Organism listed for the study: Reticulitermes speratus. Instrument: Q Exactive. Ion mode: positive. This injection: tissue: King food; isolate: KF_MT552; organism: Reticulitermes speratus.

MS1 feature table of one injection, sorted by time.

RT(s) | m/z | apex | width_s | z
266 | 416.2277 | 4.1e4 | 49 | -
272 | 347.9460 | 1.3e5 | 17 | -
272 | 358.9956 | 1.0e5 | 49 | -
272 | 458.8733 | 8.1e4 | 27 | -
272 | 417.8469 | 6.3e4 | 23 | -
272 | 305.8988 | 6.2e4 | 21 | -
272 | 402.8212 | 5.2e4 | 23 | -
272 | 355.8763 | 5.2e4 | 40 | -
272 | 406.8173 | 4.8e4 | 23 | -
272 | 359.8902 | 4.7e4 | 40 | -
272 | 387.1465 | 4.2e4 | 21 | -
274 | 490.3180 | 4.7e4 | 111 | -
274 | 388.1964 | 4.5e4 | 155 | -
276 | 294.2066 | 1.4e5 | 9 | -
276 | 618.4213 | 9.4e4 | 13 | -
276 | 562.3228 | 4.1e4 | 15 | -
278 | 230.2479 | 1.0e5 | 10 | -
278 | 304.3019 | 8.8e4 | 9 | -
278 | 261.9588 | 8.4e4 | 48 | -
278 | 240.2322 | 6.7e4 | 9 | -
278 | 304.2921 | 5.1e4 | 27 | -
278 | 533.3408 | 4.0e4 | 56 | -
284 | 272.9974 | 5.5e4 | 47 | -
286 | 320.9440 | 2.3e5 | 6 | -
286 | 247.0866 | 2.1e5 | 8 | -
286 | 233.0345 | 1.9e5 | 8 | -
286 | 423.2753 | 1.8e5 | 25 | -
286 | 345.9315 | 1.7e5 | 12 | -
286 | 336.9552 | 1.6e5 | 10 | -
286 | 262.0501 | 1.6e5 | 8 | -
286 | 362.2174 | 1.6e5 | 103 | -
286 | 364.9864 | 1.5e5 | 12 | -
286 | 533.8419 | 1.4e5 | 10 | -
286 | 228.0556 | 1.3e5 | 8 | -
286 | 300.9208 | 1.1e5 | 12 | -
286 | 448.2544 | 1.1e5 | 35 | -
286 | 379.2492 | 1.1e5 | 10 | -
286 | 462.2700 | 1.0e5 | 29 | -
286 | 404.2279 | 9.4e4 | 24 | -
286 | 233.0709 | 9.0e4 | 12 | -
286 | 374.2172 | 8.7e4 | 152 | -
286 | 342.9674 | 8.5e4 | 55 | -
286 | 401.2622 | 8.2e4 | 37 | -
286 | 357.2359 | 7.6e4 | 82 | -
286 | 240.0396 | 7.4e4 | 12 | -
286 | 402.2488 | 6.0e4 | 14 | -
286 | 548.3071 | 5.9e4 | 210 | -
286 | 476.2493 | 5.5e4 | 85 | -
286 | 316.2845 | 5.4e4 | 10 | -
286 | 314.9436 | 5.2e4 | 36 | -
286 | 238.0499 | 5.1e4 | 151 | -
288 | 630.3647 | 7.7e4 | 18 | -
288 | 383.2792 | 7.2e4 | 12 | -
288 | 306.2163 | 4.0e4 | 24 | -
290 | 287.8885 | 2.1e5 | 14 | -
290 | 510.2911 | 4.4e4 | 177 | -
293 | 247.9432 | 2.2e5 | 16 | -
293 | 500.3222 | 1.3e5 | 11 | -
293 | 388.8439 | 1.3e5 | 16 | -
293 | 304.1921 | 1.2e5 | 49 | -
293 | 594.1609 | 1.0e5 | 8 | -
293 | 296.9648 | 6.3e4 | 8 | -
293 | 325.9202 | 4.5e4 | 44 | -
293 | 534.3276 | 4.2e4 | 123 | -
294 | 304.3039 | 1.2e5 | 29 | -
294 | 259.9658 | 5.8e4 | 28 | -
299 | 332.2793 | 1.1e5 | 12 | -
299 | 304.1981 | 1.1e5 | 34 | -
299 | 485.3113 | 5.9e4 | 14 | -
299 | 295.1903 | 5.1e4 | 35 | -
299 | 390.2488 | 4.9e4 | 35 | -
299 | 404.2644 | 4.8e4 | 251 | -
299 | 532.3122 | 3.9e4 | 165 | -
300 | 239.1278 | 7.9e4 | 12 | -
300 | 313.2373 | 4.8e4 | 45 | -
300 | 477.2235 | 4.6e4 | 76 | -
302 | 396.2746 | 1.2e5 | 10 | 1
304 | 304.2871 | 4.6e4 | 18 | -
304 | 444.4046 | 4.4e4 | 22 | -
306 | 318.9077 | 6.0e4 | 29 | -
309 | 354.1598 | 5.4e4 | 11 | -
309 | 439.8916 | 4.3e4 | 105 | -
311 | 327.0777 | 1.2e5 | 12 | -
313 | 297.2426 | 4.7e4 | 50 | -
315 | 332.2794 | 1.5e5 | 12 | 1
315 | 383.2794 | 9.1e4 | 36 | -
315 | 385.3175 | 5.8e4 | 8 | -
315 | 315.2526 | 4.4e4 | 11 | -
317 | 316.2845 | 7.9e4 | 7 | -
317 | 630.3639 | 5.5e4 | 13 | -
318 | 304.3115 | 8.8e4 | 38 | -
318 | 346.2222 | 7.1e4 | 13 | -
318 | 324.2017 | 4.0e4 | 60 | -
320 | 311.2476 | 8.5e4 | 7 | -
320 | 376.3057 | 5.8e4 | 15 | -
320 | 438.2702 | 4.0e4 | 38 | -
320 | 286.9938 | 4.0e4 | 60 | -
324 | 327.2526 | 8.8e4 | 8 | -
324 | 362.2901 | 8.2e4 | 10 | -
324 | 494.2964 | 5.6e4 | 130 | -
324 | 462.2337 | 4.1e4 | 78 | -
326 | 358.9955 | 8.6e4 | 16 | -
328 | 297.0828 | 4.7e4 | 89 | -
328 | 223.0636 | 4.3e4 | 12 | -
330 | 221.1173 | 1.6e5 | 10 | -
330 | 304.1884 | 1.2e5 | 23 | -
330 | 281.1750 | 7.1e4 | 8 | -
330 | 277.1800 | 6.7e4 | 8 | -
330 | 616.4064 | 6.1e4 | 21 | -
330 | 536.3074 | 4.0e4 | 53 | -
332 | 287.8886 | 1.9e5 | 11 | -
332 | 318.9436 | 1.8e5 | 12 | -
332 | 271.9165 | 1.7e5 | 12 | -
332 | 275.9382 | 1.2e5 | 14 | -
332 | 331.9737 | 1.2e5 | 14 | -
332 | 304.1942 | 1.1e5 | 19 | -
332 | 326.9201 | 9.3e4 | 6 | -
332 | 330.9156 | 8.2e4 | 12 | -
332 | 315.9963 | 6.7e4 | 8 | -
332 | 342.9675 | 5.5e4 | 8 | -
332 | 476.2494 | 4.1e4 | 80 | -
334 | 618.4215 | 6.2e4 | 10 | -
336 | 464.2859 | 4.4e4 | 42 | -
338 | 294.2428 | 1.5e5 | 22 | 1
338 | 474.3064 | 8.4e4 | 12 | -
338 | 330.2638 | 8.3e4 | 18 | -
338 | 296.2585 | 7.7e4 | 12 | -
338 | 266.1231 | 5.1e4 | 203 | -
340 | 252.2170 | 4.9e4 | 30 | -
342 | 300.9207 | 4.1e4 | 54 | -
344 | 304.3045 | 1.3e5 | 31 | -
344 | 299.2223 | 5.2e4 | 16 | -
344 | 592.3332 | 4.0e4 | 74 | -
346 | 347.2794 | 9.7e4 | 25 | -
346 | 406.8171 | 4.2e4 | 25 | -
348 | 359.8903 | 4.8e4 | 43 | -
350 | 720.4531 | 9.1e4 | 8 | -
350 | 304.1978 | 7.5e4 | 32 | -
350 | 474.2701 | 4.4e4 | 149 | -
350 | 227.0162 | 4.2e4 | 74 | -
352 | 833.2416 | 4.2e4 | 68 | -
354 | 506.2598 | 4.0e4 | 107 | -
356 | 452.3219 | 1.1e5 | 13 | -
356 | 304.2924 | 5.8e4 | 34 | -
358 | 287.8885 | 1.6e5 | 25 | -
358 | 265.2162 | 1.2e5 | 11 | -
358 | 318.8867 | 6.6e4 | 16 | -
358 | 402.8205 | 6.4e4 | 16 | -
358 | 318.9077 | 4.8e4 | 23 | -
358 | 550.2174 | 4.8e4 | 12 | -
358 | 299.9129 | 4.6e4 | 25 | -
358 | 243.0428 | 4.5e4 | 25 | -
358 | 364.3057 | 4.4e4 | 37 | -
358 | 338.9066 | 4.2e4 | 23 | -
360 | 312.9429 | 2.3e5 | 12 | -
360 | 289.9899 | 2.2e5 | 29 | -
360 | 329.2687 | 1.8e5 | 27 | -
360 | 318.9434 | 1.8e5 | 11 | -
360 | 271.9165 | 1.6e5 | 11 | -
360 | 403.1348 | 1.4e5 | 8 | -
360 | 331.9738 | 1.2e5 | 12 | -
360 | 347.9461 | 1.0e5 | 20 | -
360 | 326.9201 | 8.6e4 | 23 | -
360 | 388.8438 | 8.2e4 | 12 | -
360 | 468.8452 | 7.5e4 | 16 | -
360 | 261.9587 | 7.2e4 | 31 | -
360 | 224.0116 | 6.9e4 | 27 | -
360 | 342.9675 | 6.5e4 | 11 | -
360 | 327.9189 | 6.4e4 | 39 | -
360 | 317.9851 | 6.1e4 | 29 | -
360 | 290.9124 | 5.8e4 | 29 | -
360 | 458.8734 | 5.6e4 | 16 | -
360 | 417.8467 | 5.4e4 | 16 | -
360 | 234.9470 | 5.2e4 | 14 | -
360 | 490.2652 | 4.9e4 | 83 | -
360 | 325.9202 | 4.5e4 | 23 | -
363 | 481.2155 | 1.3e5 | 8 | -
363 | 304.1909 | 1.1e5 | 32 | -
363 | 358.9954 | 7.7e4 | 14 | -
363 | 457.2410 | 7.6e4 | 8 | -
363 | 462.1845 | 6.4e4 | 8 | -
363 | 834.2398 | 5.4e4 | 49 | -
363 | 296.9653 | 4.7e4 | 25 | -
365 | 335.2219 | 4.0e4 | 62 | -
367 | 310.2010 | 1.6e5 | 10 | -
367 | 295.2272 | 7.5e4 | 10 | -
367 | 237.1120 | 5.2e4 | 10 | -
367 | 583.3922 | 4.9e4 | 8 | 2
367 | 336.2381 | 4.5e4 | 22 | -
367 | 566.3175 | 4.3e4 | 115 | -
367 | 488.2859 | 3.9e4 | 214 | -
369 | 316.2845 | 1.9e5 | 10 | -
369 | 235.1693 | 1.7e5 | 18 | -
369 | 267.1956 | 1.2e5 | 7 | -
369 | 497.3475 | 7.0e4 | 29 | -
369 | 249.1847 | 6.8e4 | 21 | -
370 | 293.9616 | 8.2e4 | 256 | -
370 | 396.2745 | 8.0e4 | 10 | -
370 | 287.2382 | 6.8e4 | 54 | -
370 | 539.3663 | 5.0e4 | 12 | -
